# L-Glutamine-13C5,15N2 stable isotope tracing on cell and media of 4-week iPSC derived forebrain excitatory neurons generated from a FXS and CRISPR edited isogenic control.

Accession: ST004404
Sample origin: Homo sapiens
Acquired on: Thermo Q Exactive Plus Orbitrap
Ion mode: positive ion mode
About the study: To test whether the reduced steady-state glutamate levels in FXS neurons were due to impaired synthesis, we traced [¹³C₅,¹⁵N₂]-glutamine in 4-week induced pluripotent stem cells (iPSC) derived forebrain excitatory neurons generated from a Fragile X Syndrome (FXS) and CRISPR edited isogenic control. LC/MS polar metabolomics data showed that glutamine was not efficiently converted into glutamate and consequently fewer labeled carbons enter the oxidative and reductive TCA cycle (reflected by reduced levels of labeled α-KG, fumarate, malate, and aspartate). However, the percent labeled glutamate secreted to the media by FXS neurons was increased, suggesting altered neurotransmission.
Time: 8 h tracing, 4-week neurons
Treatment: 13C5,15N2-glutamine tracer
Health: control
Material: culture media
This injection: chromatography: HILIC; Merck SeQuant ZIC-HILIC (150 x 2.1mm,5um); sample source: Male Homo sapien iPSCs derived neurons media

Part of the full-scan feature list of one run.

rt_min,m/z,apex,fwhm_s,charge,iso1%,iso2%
1.65,211.181,2.1e5,55,1,18,-
1.65,130.123,1.5e5,70,-,-,-
1.65,163.098,1.1e5,98,-,-,-
1.65,175.098,9.0e4,100,-,-,-
1.65,846.291,3.4e4,9,-,-,-
1.65,178.109,3.4e4,31,-,-,-
1.65,113.083,3.3e4,7,-,-,-
1.65,408.368,3.1e4,13,-,-,-
1.65,187.098,3.0e4,16,-,-,-
1.65,119.061,3.0e4,9,-,-,-
1.65,291.243,2.8e4,15,-,-,-
1.68,118.087,6.2e5,25,-,-,-
1.68,109.076,1.7e5,111,-,-,-
1.68,185.201,1.3e5,26,-,-,-
1.68,149.082,1.1e5,95,-,-,-
1.68,198.149,6.2e4,28,-,-,-
1.68,142.061,4.6e4,15,-,-,-
1.68,322.910,4.3e4,15,-,-,-
1.68,124.112,4.2e4,23,-,-,-
1.68,204.124,3.4e4,10,-,-,-
1.70,139.098,6.0e4,98,-,-,-
1.70,214.253,4.5e4,17,-,-,-
1.70,150.078,4.2e4,25,-,-,-
1.70,127.062,4.0e4,38,-,-,-
1.70,265.155,3.7e4,13,-,-,-
1.70,173.165,3.7e4,31,-,-,-
1.70,332.279,3.7e4,6,-,-,-
1.70,173.129,3.4e4,19,-,-,-
1.70,170.081,3.3e4,20,-,-,-
1.70,174.149,2.8e4,16,-,-,-
1.72,148.087,9.4e4,102,-,-,-
1.72,84.056,7.8e4,99,-,-,-
1.72,99.067,5.1e4,95,-,-,-
1.72,103.132,4.2e4,22,-,-,-
1.72,99.075,3.8e4,28,-,-,-
1.72,178.036,3.8e4,9,-,-,-
1.72,189.114,3.5e4,13,-,-,-
1.72,232.181,3.4e4,16,-,-,-
1.72,312.362,3.1e4,23,-,-,-
1.72,280.163,3.0e4,15,-,-,-
1.75,87.056,7.9e4,31,-,-,-
1.75,164.093,6.3e4,99,-,-,-
1.75,129.139,5.2e4,71,-,-,-
1.75,113.091,3.9e4,38,-,-,-
1.75,98.080,3.8e4,36,-,-,-
1.75,197.092,2.8e4,15,-,-,-
1.77,285.335,3.2e4,19,-,-,-
1.77,144.077,3.0e4,12,-,-,-
1.77,188.107,2.3e4,6,-,-,-
1.80,232.170,4.3e4,17,-,-,-
1.80,125.038,3.6e4,28,-,-,-
1.80,156.991,3.4e4,13,-,-,-
1.80,141.139,3.1e4,36,-,-,-
1.82,87.092,7.2e4,96,-,-,-
1.82,161.082,4.4e4,77,-,-,-
1.85,250.051,3.4e5,23,-,-,-
1.85,267.174,2.5e5,7,-,-,-
1.85,113.071,2.2e5,108,-,-,-
1.85,260.072,1.9e5,7,-,-,-
1.85,284.197,1.1e5,9,-,-,-
1.85,428.275,1.0e5,9,-,-,-
1.85,145.097,9.4e4,86,-,-,-
1.85,150.103,8.3e4,54,-,-,-
1.85,140.071,4.6e4,55,-,-,-
1.87,214.091,3.4e5,25,-,-,-
1.87,339.289,2.2e5,9,-,-,-
1.87,224.112,1.9e5,14,-,-,-
1.87,363.289,1.6e5,7,-,-,-
1.87,836.543,1.4e5,7,1,61,-
1.87,361.274,1.4e5,7,-,-,-
1.87,862.558,1.4e5,6,-,-,-
1.87,126.103,7.4e4,51,-,-,-
1.87,822.754,6.5e4,7,-,-,-
1.89,814.559,6.7e5,10,1,46,24
1.89,904.591,5.5e5,10,1,52,-
1.89,838.560,4.6e5,9,1,50,-
1.89,790.561,4.2e5,7,1,34,58
1.89,906.605,4.0e5,9,1,46,-
1.89,788.545,3.4e5,7,1,49,-
1.89,762.529,3.2e5,7,1,40,32
1.89,625.519,2.4e5,7,1,44,-
1.89,902.575,2.0e5,7,1,58,-
1.89,194.085,1.9e5,13,-,-,-
1.89,577.520,1.6e5,7,-,-,-
1.89,601.519,1.6e5,9,-,-,-
1.89,810.528,1.4e5,9,1,61,-
1.89,887.563,1.4e5,9,1,78,-
1.89,889.578,1.3e5,6,-,-,-
1.89,603.535,1.2e5,6,-,-,-
1.89,878.573,1.2e5,6,-,-,-
1.89,786.529,1.1e5,9,-,-,-
1.89,599.504,1.1e5,7,-,-,-
1.89,504.324,1.1e5,6,-,-,-
1.89,864.573,1.0e5,6,-,-,-
1.89,337.274,9.2e4,9,-,-,-
1.89,140.038,8.9e4,7,-,-,-
1.92,776.232,6.3e5,12,1,78,59
1.92,850.251,5.3e5,10,1,67,57
1.92,629.551,5.1e5,7,1,40,-
1.92,538.520,3.1e5,7,-,-,-
1.92,84.620,2.6e5,9,-,-,-
1.92,760.513,2.0e5,7,-,-,-
1.92,81.505,2.0e5,7,-,-,-
1.92,545.457,1.8e5,9,-,-,-
1.92,493.389,1.3e5,6,-,-,-
1.92,738.508,1.3e5,6,-,-,-
1.92,818.569,1.2e5,6,-,-,-
1.92,219.174,9.6e4,10,-,-,-
1.92,575.504,9.5e4,7,-,-,-
1.92,139.123,7.1e4,33,-,-,-
1.94,726.542,6.8e5,24,1,41,-
1.94,796.584,6.2e5,29,1,55,-
1.94,429.373,4.7e5,14,-,-,-
1.94,778.574,4.3e5,24,1,55,-
1.94,740.523,4.0e5,17,1,50,-
1.94,925.270,3.1e5,10,1,64,42
1.94,924.270,2.8e5,10,-,-,-
1.94,81.170,2.8e5,6,-,-,-
1.94,700.528,2.5e5,11,-,-,-
1.94,445.120,2.4e5,11,-,-,-
1.94,549.452,1.9e5,10,-,-,-
1.94,776.559,1.6e5,7,-,-,-
1.94,73.717,1.6e5,7,-,-,-
1.94,566.551,1.5e5,6,-,-,-
1.94,520.509,1.4e5,7,-,-,-
1.94,854.249,1.3e5,7,-,-,-
1.94,748.527,1.3e5,7,-,-,-
1.94,563.468,1.2e5,6,-,-,-
1.94,85.394,1.1e5,7,-,-,-
1.97,371.101,5.9e5,11,1,31,-
1.97,554.176,5.9e5,11,1,53,29
1.97,716.523,5.7e5,21,1,46,-
1.97,794.568,5.3e5,21,1,57,-
1.97,742.537,5.1e5,16,1,42,-
1.97,728.557,3.0e5,33,-,-,-
1.97,611.186,2.9e5,20,1,64,-
1.97,297.082,2.3e5,9,-,-,-
1.97,90.066,2.1e5,16,-,-,-
1.97,792.590,1.8e5,10,-,-,-
1.97,690.507,1.8e5,13,-,-,-
1.97,355.070,1.7e5,9,-,-,-
1.97,674.512,1.5e5,7,-,-,-
1.97,98.097,1.1e5,73,-,-,-
1.99,84.620,6.2e5,13,-,-,-
1.99,338.342,6.0e5,11,-,-,-
1.99,369.351,5.6e5,11,-,-,-
1.99,293.191,5.0e5,13,-,-,-
1.99,834.600,4.9e5,19,1,58,-
1.99,223.064,3.8e5,10,-,-,-
1.99,87.400,3.4e5,20,-,-,-
1.99,84.397,3.3e5,19,-,-,-
1.99,386.196,3.2e5,11,-,-,-
1.99,832.584,3.0e5,10,-,-,-
1.99,794.606,2.9e5,10,-,-,-
1.99,125.000,2.7e5,23,-,-,-
1.99,463.131,2.5e5,9,-,-,-
1.99,86.952,2.5e5,19,-,-,-
1.99,87.176,2.5e5,19,-,-,-
1.99,190.072,1.2e5,6,-,-,-
1.99,480.157,1.2e5,7,-,-,-
2.01,718.574,6.0e5,20,1,49,-
2.01,81.506,5.9e5,11,-,-,-
2.01,702.507,5.6e5,13,-,-,-
2.01,81.170,4.3e5,14,-,-,-
2.01,702.542,3.3e5,33,1,53,-
2.01,84.508,3.2e5,14,-,-,-
2.01,766.573,3.1e5,17,1,55,-
2.01,770.604,2.7e5,23,-,-,-
2.01,295.227,2.6e5,7,-,-,-
2.01,815.630,2.4e5,11,-,-,-
2.01,796.620,2.1e5,16,-,-,-
2.01,444.332,2.0e5,9,-,-,-
2.01,98.985,2.0e5,26,-,-,-
2.01,84.061,1.7e5,13,-,-,-
2.01,84.284,1.6e5,7,-,-,-
2.04,356.279,5.5e5,11,-,-,-
2.04,744.589,5.2e5,17,-,-,-
2.04,400.306,4.6e5,10,-,-,-
2.04,330.227,4.4e5,10,-,-,-
2.04,449.349,3.6e5,14,-,-,-
2.04,81.393,3.5e5,10,-,-,-
2.04,294.206,3.1e5,7,-,-,-
2.04,78.504,3.1e5,7,-,-,-
2.04,246.152,3.0e5,7,-,-,-
2.04,742.573,2.9e5,17,1,53,-
2.04,778.537,2.8e5,11,-,-,-
2.04,344.243,2.8e5,10,-,-,-
2.04,309.206,2.8e5,11,-,-,-
2.04,341.175,2.8e5,7,-,-,-
2.04,400.269,2.6e5,6,-,-,-
2.04,255.195,2.5e5,9,-,-,-
2.04,378.212,2.4e5,13,-,-,-
2.04,386.254,2.2e5,17,-,-,-
2.06,195.138,7.2e5,20,-,-,-
2.06,536.166,6.5e5,16,1,45,-
2.06,400.233,6.4e5,10,-,-,-
2.06,320.131,4.5e5,9,-,-,-
2.06,610.184,4.2e5,17,-,-,-
2.06,237.112,4.1e5,14,-,-,-
2.06,772.582,4.0e5,23,-,-,-
